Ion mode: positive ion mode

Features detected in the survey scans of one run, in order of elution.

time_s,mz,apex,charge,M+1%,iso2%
367,100.511,2.1e1,-,-,-
367,111.521,1.1e1,-,-,-
367,325.098,7.1e0,-,-,-
368,182.979,1.8e1,-,-,-
368,211.137,1.6e1,-,-,-
369,182.985,2.5e1,-,-,-
369,145.929,1.8e1,-,-,-
369,201.013,1.6e1,-,-,-
369,689.225,1.3e1,-,-,-
369,143.962,1.1e1,-,-,-
370,110.019,2.2e1,-,-,-
371,185.984,1.0e1,-,-,-
371,113.017,8.1e0,-,-,-
371,112.963,1.7e1,-,-,-
371,142.961,8.1e0,-,-,-
372,171.996,1.5e1,-,-,-
372,156.963,9.1e0,-,-,-
373,155.001,3.1e1,-,-,-
373,145.937,1.5e1,-,-,-
373,111.516,6.5e0,-,-,-
373,139.023,8.1e0,-,-,-
374,258.893,1.1e1,-,-,-
374,236.946,7.1e0,-,-,-
375,114.969,1.1e1,-,-,-
375,102.092,2.0e1,-,-,-
376,111.983,2.6e1,-,-,-
377,111.521,1.1e1,-,-,-
377,117.938,7.1e0,-,-,-
378,102.016,7.1e0,-,-,-
378,201.007,1.7e1,-,-,-
380,481.316,2.0e1,-,-,-
380,171.993,1.4e1,-,-,-
380,185.989,1.1e1,-,-,-
381,139.989,1.8e1,-,-,-
381,114.972,1.5e1,-,-,-
381,112.520,8.1e0,-,-,-
381,111.517,7.1e0,-,-,-
381,442.265,1.1e1,-,-,-
383,110.020,2.2e1,-,-,-
383,117.939,8.9e0,-,-,-
385,115.965,1.8e1,-,-,-
385,102.093,2.7e1,-,-,-
386,761.232,3.0e1,-,-,-
386,419.091,1.4e1,-,-,-
387,186.960,4.6e1,-,-,-
387,241.887,9.8e0,-,-,-
388,155.000,3.1e1,-,-,-
388,143.960,1.2e1,-,-,-
389,112.013,3.3e1,-,-,-
390,130.966,5.3e1,-,-,-
390,110.020,2.5e1,-,-,-
390,112.962,1.1e1,-,-,-
390,113.020,8.1e0,-,-,-
391,139.987,1.5e1,-,-,-
391,405.123,1.3e1,-,-,-
391,111.986,2.5e1,-,-,-
392,130.008,7.1e0,-,-,-
392,112.016,2.9e1,-,-,-
393,186.957,4.9e1,-,-,-
393,169.974,1.3e1,-,-,-
393,139.026,7.7e0,-,-,-
394,186.964,4.5e1,-,-,-
395,159.971,1.2e1,-,-,-
395,100.510,1.9e1,-,-,-
396,184.981,1.5e1,-,-,-
396,142.959,8.2e0,-,-,-
396,145.931,1.5e1,-,-,-
397,140.956,6.3e0,-,-,-
397,115.967,2.2e1,-,-,-
399,111.518,8.1e0,-,-,-
399,186.961,4.6e1,-,-,-
399,100.508,1.6e1,-,-,-
399,171.993,1.3e1,-,-,-
399,531.295,6.1e0,-,-,-
400,185.985,1.3e1,-,-,-
400,236.944,1.1e1,-,-,-
400,110.018,2.5e1,-,-,-
402,111.981,2.5e1,-,-,-
403,110.020,2.2e1,-,-,-
403,115.965,1.7e1,-,-,-
403,258.886,1.3e1,-,-,-
404,154.994,2.7e1,-,-,-
405,241.893,1.7e1,-,-,-
405,117.936,1.2e1,-,-,-
405,153.981,8.1e0,-,-,-
406,112.519,8.1e0,-,-,-
406,169.984,1.7e1,-,-,-
406,255.241,6.1e0,-,-,-
407,110.018,3.5e1,-,-,-
408,112.961,1.8e1,-,-,-
408,145.928,1.4e1,-,-,-
409,100.507,2.1e1,-,-,-
409,303.896,9.1e0,-,-,-
410,186.958,5.2e1,-,-,-
410,111.986,2.5e1,-,-,-
410,201.005,1.4e1,-,-,-
410,159.968,1.6e1,-,-,-
410,171.999,1.4e1,-,-,-
411,112.956,1.1e1,-,-,-
411,921.440,7.1e0,-,-,-
